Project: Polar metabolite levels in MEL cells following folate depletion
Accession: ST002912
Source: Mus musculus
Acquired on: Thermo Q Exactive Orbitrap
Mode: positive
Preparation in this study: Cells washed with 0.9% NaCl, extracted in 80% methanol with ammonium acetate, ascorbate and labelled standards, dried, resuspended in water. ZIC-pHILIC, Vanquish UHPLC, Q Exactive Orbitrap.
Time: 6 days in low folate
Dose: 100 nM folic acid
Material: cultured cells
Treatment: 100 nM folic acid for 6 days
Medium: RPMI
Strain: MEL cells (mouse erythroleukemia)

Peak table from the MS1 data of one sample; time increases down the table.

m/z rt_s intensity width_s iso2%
290.079 582 2.7e5 15 -
370.005 582 1.9e5 11 -
514.090 582 1.2e5 9 -
308.238 584 7.8e5 8 -
307.950 584 6.8e5 8 -
637.156 584 5.7e5 11 -
522.070 584 3.7e5 9 -
250.093 584 3.7e5 8 -
506.092 584 3.2e5 8 -
279.159 584 2.6e5 15 -
313.099 584 2.0e5 12 -
519.178 584 1.9e5 11 -
545.128 585 2.2e5 8 -
346.037 585 6.5e4 7 -
291.640 586 4.4e5 17 -
431.118 586 3.4e5 9 -
508.110 586 3.2e5 14 -
309.129 586 2.4e5 14 -
433.331 586 1.9e5 5 -
382.086 586 1.7e5 7 -
329.004 586 1.6e5 5 -
362.039 587 2.3e5 16 -
538.072 587 7.7e4 7 -
477.113 587 5.4e4 9 -
300.092 587 5.4e4 7 -
148.046 588 5.8e5 16 -
110.057 588 5.6e5 14 -
493.091 588 3.0e5 7 -
399.116 588 2.6e5 7 -
494.160 588 2.3e5 9 -
266.114 588 2.0e5 7 -
529.112 590 2.2e5 9 -
407.115 590 1.0e5 11 -
420.071 590 7.1e4 20 -
509.092 590 6.0e4 14 -
238.045 591 7.0e5 14 -
130.055 591 5.9e5 16 -
421.110 591 4.6e5 9 -
80.973 591 4.1e5 14 -
470.144 591 3.9e5 11 -
445.071 591 3.9e5 7 -
71.073 591 3.6e5 11 -
400.080 591 3.3e5 9 -
493.152 591 2.7e5 9 -
353.097 591 2.5e5 9 -
500.148 592 5.8e4 9 -
333.060 593 7.6e5 10 -
368.090 593 7.2e5 16 -
480.113 593 5.3e5 8 -
446.068 593 4.0e5 19 -
367.094 593 3.8e5 9 -
405.198 593 2.3e5 11 -
317.082 594 4.2e5 10 7
516.125 594 1.3e5 9 -
297.587 594 5.4e4 11 -
85.048 595 7.3e5 18 -
264.047 595 5.3e5 17 -
395.161 595 4.5e5 12 -
263.049 595 3.3e5 8 -
351.032 595 2.7e5 9 -
279.686 595 2.5e5 16 -
420.319 595 1.9e5 7 -
412.113 595 1.9e5 7 -
420.105 595 1.9e5 7 -
447.071 596 5.6e4 18 -
148.110 597 7.2e5 11 -
329.005 597 2.4e5 7 -
318.177 597 2.1e5 7 -
369.073 597 1.9e5 11 -
482.107 597 1.9e5 7 -
535.121 597 1.9e5 7 -
402.061 597 1.6e5 7 -
495.102 597 1.6e5 7 -
327.008 597 1.4e5 294 -
336.140 600 7.6e5 14 2
184.156 600 6.0e5 9 -
176.103 600 4.4e5 11 -
560.078 600 3.2e5 9 -
312.098 600 2.5e5 7 -
89.107 600 2.2e5 18 -
227.034 600 2.1e5 9 -
297.043 600 2.0e5 7 -
349.117 600 1.6e5 7 -
303.067 600 1.5e5 7 -
285.119 600 1.4e5 11 -
507.113 600 1.3e5 7 -
374.096 600 1.2e5 11 -
300.201 600 1.1e5 9 -
345.077 600 1.0e5 18 -
354.111 600 1.0e5 9 -
444.308 600 9.6e4 11 -
466.097 600 9.4e4 7 -
294.207 600 9.2e4 9 -
814.149 602 7.8e5 7 -
298.039 602 6.2e5 24 -
130.159 602 3.9e5 217 -
102.128 602 2.6e5 185 -
90.091 602 2.3e5 16 -
664.116 602 2.0e5 14 -
256.013 602 2.0e5 18 -
271.103 602 1.8e5 13 -
353.120 602 1.7e5 11 -
359.117 602 1.5e5 10 -
286.113 602 1.4e5 7 -
482.197 602 1.0e5 14 -
424.363 602 1.0e5 7 -
390.073 602 9.2e4 7 -
319.045 602 9.2e4 14 -
278.087 602 8.0e4 20 -
346.109 602 7.8e4 11 -
302.084 602 7.5e4 9 -
274.256 602 7.2e4 5 -
74.024 604 7.8e5 14 -
358.125 604 5.9e5 15 -
351.041 604 2.8e5 11 -
360.150 604 2.8e5 15 -
266.087 604 2.2e5 17 -
178.009 604 2.0e5 9 -
323.002 604 1.3e5 7 -
292.141 604 1.1e5 11 -
300.645 604 1.1e5 9 -
281.062 604 1.0e5 14 -
291.069 604 1.0e5 9 -
348.043 604 9.2e4 9 -
306.075 604 9.2e4 14 -
383.038 604 9.0e4 9 -
262.139 604 9.0e4 7 -
488.358 604 8.4e4 7 -
381.079 604 8.3e4 7 -
352.054 604 8.3e4 14 -
544.118 604 7.5e4 11 -
319.090 604 7.4e4 7 -
394.078 604 7.3e4 7 -
263.087 604 7.2e4 11 -
337.017 604 7.2e4 11 -
369.094 604 6.9e4 7 -
339.091 604 5.8e4 16 -
292.113 604 5.4e4 5 -
420.332 605 9.1e4 193 -
450.018 607 5.6e5 13 -
158.165 607 3.4e5 50 -
309.128 607 2.3e5 15 -
282.118 607 2.3e5 19 -
611.100 607 2.0e5 23 -
266.115 607 1.6e5 7 -
305.029 607 1.5e5 9 -
441.137 607 1.3e5 11 -
100.112 607 1.3e5 14 -
348.023 607 1.3e5 9 -
263.002 607 1.1e5 18 -
313.175 607 1.1e5 7 -
87.092 607 1.1e5 14 -
328.125 607 9.0e4 7 -
256.075 607 8.9e4 7 -
274.068 607 8.2e4 9 -
279.118 607 7.8e4 9 -
394.352 607 7.8e4 9 -
358.979 607 7.8e4 11 -
308.062 607 7.7e4 5 -
532.384 607 7.2e4 27 -
399.346 607 7.0e4 7 -
400.254 607 6.8e4 7 -
280.118 607 6.7e4 11 -
268.103 607 6.3e4 7 -
365.104 607 6.1e4 14 -
136.062 609 5.2e5 37 -
165.088 609 4.8e5 46 -
249.063 609 3.0e5 16 -
158.154 609 2.4e5 528 -
114.091 609 2.2e5 118 -
284.053 609 2.0e5 13 -
139.050 609 1.5e5 261 -
450.005 609 1.2e5 16 -
291.129 609 1.1e5 9 -
491.032 609 9.8e4 16 -
359.128 609 9.5e4 14 -
511.097 609 9.4e4 11 -
415.042 609 8.8e4 64 -
377.026 609 8.3e4 9 -
324.045 609 7.3e4 7 -
345.140 609 6.8e4 9 -
465.993 609 6.5e4 9 -
473.189 609 5.7e4 7 -
506.013 609 5.6e4 9 -
409.183 609 5.4e4 16 -
302.063 610 1.9e5 18 -
519.179 610 1.4e5 16 -
361.051 611 5.1e5 13 -
522.136 611 5.0e5 11 -
310.112 611 4.9e5 10 -
88.076 611 4.0e5 111 -
115.123 611 2.7e5 39 -
112.050 611 2.0e5 23 -
741.126 611 1.7e5 18 -
131.118 611 1.7e5 25 -
234.108 611 1.4e5 14 -
120.065 611 1.4e5 27 -
97.028 611 1.4e5 14 -
431.072 611 1.2e5 10 -
127.061 611 1.1e5 9 -
